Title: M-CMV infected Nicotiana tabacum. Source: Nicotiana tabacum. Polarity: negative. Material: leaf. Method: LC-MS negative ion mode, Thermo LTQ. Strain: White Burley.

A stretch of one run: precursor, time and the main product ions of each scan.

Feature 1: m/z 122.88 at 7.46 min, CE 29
77.90 Th, 3
79.93 Th, 2
93.79 Th, 2
95.02 Th, 2
103.75 Th, 6
104.93 Th, 12
105.88 Th, 4
107.86 Th, 3
122.95 Th, 100

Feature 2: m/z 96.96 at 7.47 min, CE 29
52.77 Th, 3
96.76 Th, 100

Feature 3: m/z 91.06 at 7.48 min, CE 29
88.77 Th, 1
90.73 Th, 100

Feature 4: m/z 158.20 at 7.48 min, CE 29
98.90 Th, 1
111.74 Th, 1
112.86 Th, 2
113.85 Th, 1
128.93 Th, 1
138.93 Th, 1
139.89 Th, 1
140.86 Th, 1
158.05 Th, 100

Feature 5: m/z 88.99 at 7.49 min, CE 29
59.01 Th, 1
88.72 Th, 100

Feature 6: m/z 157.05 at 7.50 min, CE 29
110.81 Th, 2
112.85 Th, 4
137.88 Th, 1
139.03 Th, 3
156.99 Th, 100
